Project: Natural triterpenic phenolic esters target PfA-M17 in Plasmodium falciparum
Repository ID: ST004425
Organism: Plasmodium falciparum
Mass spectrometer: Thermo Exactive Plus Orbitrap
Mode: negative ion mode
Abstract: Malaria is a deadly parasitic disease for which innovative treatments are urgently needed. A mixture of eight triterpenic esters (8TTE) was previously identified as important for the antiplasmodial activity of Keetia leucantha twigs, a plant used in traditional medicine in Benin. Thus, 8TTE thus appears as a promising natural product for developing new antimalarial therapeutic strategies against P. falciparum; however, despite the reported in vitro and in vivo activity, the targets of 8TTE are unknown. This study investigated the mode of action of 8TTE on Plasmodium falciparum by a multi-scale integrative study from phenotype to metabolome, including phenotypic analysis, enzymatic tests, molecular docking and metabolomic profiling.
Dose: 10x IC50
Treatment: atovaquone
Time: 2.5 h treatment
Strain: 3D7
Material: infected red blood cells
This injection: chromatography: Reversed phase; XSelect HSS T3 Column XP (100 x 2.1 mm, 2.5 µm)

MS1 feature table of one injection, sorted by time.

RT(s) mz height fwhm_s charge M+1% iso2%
1140 542.417 2.1e6 7 1 35 -
1140 610.442 1.9e6 5 1 37 -
1140 566.416 1.7e6 6 1 33 -
1140 539.369 1.6e6 10 1 32 -
1140 537.354 1.4e6 6 1 33 -
1140 557.380 9.8e5 11 1 28 -
1140 593.416 8.9e5 6 1 35 -
1140 416.226 8.2e5 6 - - -
1140 348.200 8.2e5 7 - - -
1140 371.223 8.1e5 4 - - -
1140 609.411 8.0e5 6 - - -
1140 569.380 7.0e5 7 1 36 -
1140 335.197 5.8e5 7 - - -
1140 526.422 5.6e5 6 - - -
1140 555.364 5.5e5 10 - - -
1140 611.427 5.0e5 7 - - -
1140 594.448 5.0e5 5 - - -
1141 328.285 4.1e6 5 1 20 -
1141 372.219 3.6e6 5 1 16 -
1141 281.223 2.4e6 6 1 18 -
1141 313.165 2.4e6 5 1 18 -
1141 335.210 2.1e6 8 1 15 32
1141 415.281 1.3e6 9 1 23 -
1141 346.178 1.2e6 5 1 20 33
1141 591.401 7.8e5 6 - - -
1141 459.343 7.0e5 4 - - -
1141 582.484 6.8e5 8 - - -
1141 595.432 6.2e5 12 - - -
1141 650.510 6.0e5 6 - - -
1141 499.375 5.4e5 8 - - -
1141 623.390 5.3e5 10 1 46 -
1141 637.406 4.5e5 4 - - -
1141 367.223 4.4e5 16 - - -
1142 341.244 4.7e6 5 1 21 -
1142 467.108 2.1e6 7 2 58 -
1142 319.215 1.1e6 4 - - -
1142 469.364 7.3e5 10 1 26 -
1142 935.223 3.6e6 6 1 53 14
1142 357.275 1.9e6 6 1 21 -
1142 526.458 4.4e5 6 - - -
1142 572.687 4.3e5 3 - - -
1143 294.170 2.6e6 7 1 17 -
1143 381.275 2.0e6 7 1 27 -
1143 375.278 1.7e6 6 1 22 33
1143 427.353 6.2e5 24 - - -
1143 623.499 6.0e5 6 - - -
1143 320.199 4.8e5 8 - - -
1143 401.338 1.1e6 10 1 23 -
1144 374.308 3.4e6 5 1 20 -
1144 346.259 1.6e6 6 1 22 -
1144 285.218 1.4e6 27 1 16 -
1144 310.166 8.5e5 4 - - -
1144 315.180 8.1e5 7 - - -
1144 369.312 7.6e5 12 - - -
1144 581.489 6.5e5 4 - - -
1144 395.327 5.5e5 6 - - -
1144 568.505 4.8e5 5 - - -
1144 346.240 4.3e5 8 - - -
1144 332.244 1.9e6 5 1 17 -
1144 581.380 1.2e6 7 1 34 -
1144 439.353 7.4e5 7 - - -
1144 373.311 6.7e5 4 - - -
1144 384.311 5.3e5 8 - - -
1145 341.196 1.6e6 5 1 19 -
1145 541.458 1.4e6 4 1 34 -
1145 273.170 7.7e5 6 - - -
1145 568.395 5.3e5 15 - - -
1145 344.243 4.7e6 17 1 19 -
1145 607.505 7.1e5 4 - - -
1145 513.390 6.7e5 8 1 28 -
1146 397.306 3.0e6 13 1 24 -
1146 541.349 1.0e6 4 1 36 -
1146 455.312 9.9e5 10 1 30 -
1146 373.262 9.8e5 7 1 24 36
1146 457.328 7.7e5 6 - - -
1146 264.137 6.9e5 6 - - -
1146 418.206 4.9e5 17 - - -
1146 314.188 4.7e5 4 - - -
1147 330.184 1.1e6 5 - - -
1147 521.359 8.6e5 6 - - -
1147 550.385 5.3e5 8 - - -
1147 339.228 2.5e6 6 1 21 -
1147 385.306 2.4e6 6 1 22 -
1147 382.259 1.1e6 6 - - -
1147 483.343 1.0e6 4 1 26 -
1147 549.390 9.4e5 4 - - -
1147 436.306 9.4e5 5 1 29 -
1147 608.390 9.2e5 9 1 36 -
1147 262.181 5.8e5 8 - - -
1147 665.437 5.0e5 5 - - -
1148 383.254 4.5e6 10 1 22 -
1148 412.270 2.7e6 6 1 22 -
1148 537.390 1.4e6 5 1 25 -
1148 399.249 1.3e6 7 1 25 -
1148 471.343 1.2e6 13 1 30 -
1148 352.249 1.1e6 12 - - -
1148 275.186 8.4e5 7 - - -
1148 611.390 7.2e5 13 1 32 -
1148 408.311 6.8e5 5 - - -
1148 535.375 6.3e5 6 - - -
1148 521.395 6.2e5 3 - - -
1148 385.234 4.9e5 27 - - -
1148 575.406 4.7e5 4 - - -
1148 434.265 3.8e6 5 1 25 -
1148 374.244 1.6e6 4 - - -
1148 629.401 1.6e6 5 1 32 -
1148 380.207 1.4e6 5 1 20 -
1148 571.395 1.3e6 4 1 33 -
1148 523.374 1.1e6 15 1 29 -
1148 509.395 1.0e6 4 1 29 -
1148 458.312 1.0e6 5 - - -
1148 513.354 9.5e5 4 - - -
1148 334.179 5.6e5 7 - - -
1148 302.189 5.5e5 5 - - -
1148 493.364 5.4e5 7 - - -
1148 394.223 5.3e5 7 - - -
1148 544.368 4.4e5 7 - - -
1149 559.395 2.1e6 4 1 32 15
1149 551.406 8.2e5 4 - - -
1149 279.171 4.6e5 6 - - -
1149 352.189 3.2e6 5 1 17 34
1149 288.217 2.7e6 5 1 17 -
1149 601.406 2.7e6 4 1 35 -
1149 554.416 7.4e5 5 - - -
1149 265.144 6.6e5 4 - - -
1150 380.243 2.4e6 6 1 22 -
1150 375.249 2.2e6 8 1 19 -
1150 335.210 2.2e6 10 - - -
1150 584.427 1.8e6 4 1 34 -
1150 543.364 1.6e6 8 - - -
1150 407.254 1.6e6 6 1 28 -
1150 542.417 1.2e6 4 1 38 -
1150 526.385 1.0e6 6 1 25 -
1150 279.207 9.9e5 7 - - -
1150 358.259 7.8e5 9 - - -
1150 337.207 7.4e5 10 - - -
1150 540.401 7.1e5 9 1 34 -
1150 296.150 5.4e5 4 - - -
1150 404.264 4.9e5 5 - - -
1150 346.203 4.5e5 4 - - -
1150 370.223 1.4e6 15 - - -
1150 387.286 8.5e5 11 - - -
1150 580.396 8.0e5 4 - - -
1150 327.181 7.5e5 10 - - -
1150 303.228 5.6e5 5 - - -
1150 386.290 5.5e5 6 - - -
1150 573.411 4.6e5 6 - - -
1151 312.217 4.3e6 12 1 21 9
1151 373.234 1.6e6 6 1 19 -
1151 331.179 1.0e6 10 - - -
1151 664.453 8.4e5 7 1 39 -
1151 522.354 5.9e5 11 - - -
1151 280.228 5.7e5 4 - - -
1151 296.176 4.8e5 4 - - -
1152 613.406 4.0e6 4 1 36 -
1152 596.427 3.8e6 6 1 37 -
1152 355.223 2.4e6 15 - - -
1152 351.265 2.2e6 5 1 19 -
1152 612.421 1.8e6 8 1 37 -
1152 577.385 1.3e6 6 1 33 -
1152 387.241 1.2e6 6 1 20 36
1152 610.405 1.1e6 6 1 38 -
1152 252.196 9.6e5 12 - - -
1152 585.411 5.6e5 6 - - -
1152 296.194 5.3e5 4 - - -
1152 592.395 3.1e6 4 1 35 -
1152 648.458 2.0e6 4 1 35 -
1152 318.228 1.9e6 9 1 19 -
1152 594.411 1.8e6 5 1 32 -
1153 315.192 1.7e6 5 1 18 -
1153 251.176 1.0e6 16 - - -
1153 552.401 9.4e5 7 1 32 -
1153 583.395 9.3e5 6 - - -
1153 401.214 6.9e5 5 - - -
1153 555.400 6.5e5 7 - - -
1153 330.228 4.7e6 7 1 18 -
1153 606.411 2.3e6 4 1 34 -
1153 607.395 2.2e6 4 1 25 -
1153 609.374 1.6e6 5 1 37 -
1153 402.210 1.3e6 6 - - -
1153 523.338 6.9e5 6 - - -
1153 647.426 5.7e5 3 - - -
1153 652.453 5.2e5 8 - - -
1153 387.249 5.0e5 16 - - -
1153 255.171 4.7e5 7 - - -
1153 357.208 4.6e5 7 - - -
1154 358.204 2.1e6 5 1 22 -
1154 580.432 1.9e6 4 1 34 -
1154 610.442 1.8e6 4 1 30 -
1154 608.427 1.0e6 5 1 34 -
1154 293.176 8.9e5 6 - - -
1154 624.421 7.7e5 6 1 37 -
1154 620.426 7.6e5 6 - - -
1154 609.483 6.9e5 4 - - -
1154 556.432 5.8e5 6 - - -
1154 309.218 3.8e6 7 1 18 -
1154 594.448 1.4e6 4 1 31 -
1154 625.587 7.4e5 3 1 41 -
1154 626.437 7.3e5 6 - - -
1154 451.317 5.7e5 5 - - -
1154 345.195 5.3e5 4 - - -
1154 650.436 5.2e5 4 - - -
1154 308.223 4.8e5 15 - - -
1155 596.536 4.3e6 3 1 37 -
1155 645.458 3.5e6 3 1 42 -
1155 278.176 3.1e6 6 1 16 -
1155 371.291 2.8e6 5 1 22 -
1155 425.338 2.7e6 5 1 26 -
1155 313.249 2.3e6 4 1 15 -
1155 349.225 1.6e6 4 - - -
1155 372.219 1.4e6 5 - - -
1155 622.515 1.4e6 3 1 30 -
1155 366.228 1.3e6 17 1 22 -
1155 344.258 1.0e6 5 - - -
1155 612.531 8.1e5 4 1 41 -
1155 663.470 7.9e5 4 - - -
1155 381.239 7.0e5 17 - - -
1155 540.437 6.9e5 5 - - -
1155 510.390 6.5e5 5 - - -
1155 623.499 6.5e5 4 - - -
1155 568.505 6.4e5 5 - - -
1155 418.315 6.3e5 4 - - -
1155 307.239 6.1e5 5 - - -
1155 351.222 5.7e5 3 - - -
1155 317.199 5.3e5 3 - - -
1155 610.514 5.2e5 3 - - -
1155 258.207 5.1e5 10 - - -
1155 605.464 4.7e5 3 - - -
1156 373.311 2.2e6 4 1 19 76
1156 423.322 2.0e6 11 1 26 -
1156 313.165 1.8e6 4 1 19 -
1156 384.242 1.8e6 4 1 23 35
1156 702.516 1.2e6 3 - - -
1156 345.239 1.2e6 20 - - -
1156 661.562 1.2e6 3 1 46 -
1156 575.417 1.0e6 4 1 35 -
1156 304.168 9.1e5 4 - - -
1156 331.238 7.7e5 4 - - -
1156 659.474 7.7e5 3 - - -
1156 368.207 7.3e5 6 - - -
1156 541.458 6.5e5 4 - - -
1156 308.186 6.4e5 38 - - -
1156 347.210 6.2e5 4 - - -
1156 333.195 5.9e5 8 - - -
1156 626.546 5.6e5 4 - - -
1156 359.226 4.6e5 20 - - -
1156 373.270 4.7e6 16 1 22 -
1156 428.312 2.7e6 6 1 23 -
1156 356.243 2.3e6 11 1 20 54
1156 661.453 2.0e6 5 1 44 -
1156 581.489 1.3e6 4 1 40 -
1156 697.537 1.3e6 3 1 39 -
1156 401.265 8.1e5 8 - - -
1156 311.198 7.3e5 6 - - -
1156 405.252 5.5e5 11 - - -
1157 593.416 3.7e6 5 1 32 -
1157 429.296 3.1e6 9 1 25 -
1157 339.229 2.3e6 7 1 19 -
1157 329.196 1.6e6 5 1 22 -
1157 351.228 1.0e6 8 - - -
1157 410.290 6.9e5 6 - - -
1157 400.289 5.7e5 6 - - -
1157 593.489 5.4e5 6 - - -
1157 484.411 4.6e5 6 - - -
1157 631.479 1.4e6 4 1 38 -
1157 269.175 1.1e6 8 - - -
1157 582.421 6.0e5 6 - - -
1157 561.390 4.9e5 6 - - -
1158 625.515 3.1e6 4 1 37 -
1158 603.437 1.1e6 4 1 36 -
1158 609.411 8.7e5 10 - - -
1158 551.442 8.1e5 4 - - -
1158 569.416 7.5e5 7 1 30 -
1158 358.223 2.5e6 22 - - -
1158 567.473 1.8e6 6 1 37 -
1158 567.437 1.3e6 7 1 34 -
1158 456.296 9.0e5 6 - - -
1158 368.291 8.5e5 6 - - -
1158 583.468 8.4e5 6 - - -
1158 495.343 7.4e5 8 - - -
1158 440.301 6.6e5 7 - - -
1158 497.395 6.3e5 7 - - -
1158 512.358 6.0e5 4 - - -
1158 322.274 5.6e5 5 - - -
1158 438.285 5.5e5 6 - - -
1159 276.160 4.6e6 5 1 17 -
1159 559.374 2.9e6 4 1 35 -
1159 581.416 1.8e6 7 - - -
1159 567.400 1.8e6 7 1 36 -
1159 563.405 1.4e6 7 1 38 -
1159 442.317 1.4e6 6 1 24 -
1159 372.238 1.2e6 6 - - -
1159 400.233 1.2e6 7 1 20 -
1159 386.254 1.2e6 8 1 23 -
1159 253.168 8.6e5 5 - - -
1159 329.208 7.4e5 6 - - -
1159 611.426 6.9e5 6 - - -
1159 450.322 6.6e5 4 - - -
1159 522.343 4.9e5 3 - - -
1159 537.390 4.0e6 4 1 33 -
1159 582.448 3.2e6 6 1 36 -
1159 269.187 2.2e6 5 1 17 -
1159 316.249 1.9e6 6 1 19 -
1159 293.223 8.2e5 6 - - -
1159 535.374 4.7e5 6 - - -
1159 720.552 4.7e5 4 - - -
1159 403.259 4.6e5 5 - - -
1160 583.432 1.8e6 5 1 39 -
1160 523.374 1.3e6 7 1 30 -
1160 666.469 1.1e6 4 1 31 -
1160 578.416 1.1e6 5 1 36 -
1160 437.338 8.8e5 11 1 25 -
1160 256.228 5.9e5 6 - - -
1161 553.421 1.9e6 4 1 37 -
1161 520.364 1.5e6 4 1 33 -
1161 551.406 6.1e5 7 - - -
1161 266.212 4.0e6 5 1 16 -
1161 293.187 1.3e6 6 - - -
1161 333.218 9.9e5 5 - - -
1161 389.257 9.3e5 6 - - -
1161 350.280 8.4e5 7 - - -
1161 395.327 6.7e5 6 - - -
1161 493.364 6.6e5 8 - - -
1161 302.233 5.9e5 8 - - -
1161 291.171 5.4e5 4 - - -
1161 357.191 5.0e5 7 - - -
1161 409.306 4.6e5 5 - - -
1161 496.364 4.4e5 6 - - -
1162 270.207 3.8e6 5 - - -
1162 304.193 2.0e6 4 1 16 -
1162 509.395 1.6e6 3 1 29 -
1162 425.265 1.4e6 5 1 26 -
1162 511.374 1.1e6 9 1 34 -
1162 302.189 8.1e5 4 - - -
1162 471.343 7.1e5 4 - - -
1162 526.421 7.1e5 4 - - -
1162 348.200 5.8e5 4 - - -
1162 566.416 5.3e5 3 - - -
1162 481.364 5.0e5 4 - - -
1162 303.197 4.9e5 3 - - -
1162 503.370 4.8e5 3 - - -
1162 524.406 4.0e6 3 1 32 -
1162 369.275 2.0e6 6 1 23 -
1162 499.375 1.7e6 4 1 27 -
1162 543.401 1.6e6 4 1 27 -
1162 328.249 1.4e6 5 1 23 -
1162 388.270 7.9e5 6 - - -
1162 382.223 6.5e5 21 - - -
1162 351.205 6.0e5 4 - - -
1162 480.343 5.8e5 7 - - -
1162 409.343 5.8e5 13 - - -
1162 508.375 5.5e5 4 - - -
1162 577.432 5.1e5 3 - - -
1162 540.401 4.9e5 5 - - -
1162 411.249 4.3e5 44 - - -
1163 317.200 2.5e6 4 1 16 34
1163 288.217 2.4e6 10 1 15 -
1163 363.229 2.0e6 6 1 23 -
1163 322.202 8.3e5 15 - - -
1163 352.212 8.2e5 48 - - -
1163 336.194 5.3e5 6 - - -
1163 508.411 4.7e5 2 - - -
1163 324.194 4.5e5 3 - - -
1163 498.391 1.0e6 3 - - -
1163 391.273 4.7e5 8 - - -
1164 325.249 1.7e6 6 1 19 -
1164 349.212 5.1e5 7 - - -
1165 294.218 3.7e6 5 1 18 -
1165 609.520 3.6e6 7 1 44 -
1165 608.536 2.9e6 4 1 37 -
1165 627.531 1.5e6 4 1 43 -
1165 576.401 1.0e6 4 1 36 -
1165 543.473 9.7e5 3 - - -
1165 683.495 7.4e5 3 - - -
1165 268.155 4.4e5 5 - - -
1165 587.499 4.3e5 4 - - -
1165 415.317 2.6e6 8 1 24 -
1165 290.197 2.1e6 20 - - -
1165 668.484 1.5e6 4 1 33 -
1165 649.490 1.2e6 3 - - -
1165 723.563 1.2e6 4 1 44 -
1165 647.536 1.1e6 4 1 34 -
1165 721.547 9.0e5 5 1 50 -
1165 656.484 7.9e5 6 1 38 -
1165 472.287 6.8e5 6 - - -
1165 592.541 6.7e5 3 - - -
1165 716.533 6.6e5 4 1 46 -
1165 607.505 6.0e5 6 - - -
1165 413.338 5.0e5 8 - - -
1165 569.489 4.8e5 4 - - -
1165 682.463 4.7e5 5 - - -
1166 386.327 2.8e6 5 - - -
1166 373.233 1.7e6 15 1 19 -
1166 694.572 1.3e6 3 1 42 -
1166 719.531 1.0e6 5 - - -
1166 611.536 9.8e5 5 1 44 -
1166 663.468 9.1e5 4 1 45 -
1166 624.530 8.6e5 4 1 44 -
1166 688.489 7.4e5 5 - - -
1166 664.453 6.0e5 6 - - -
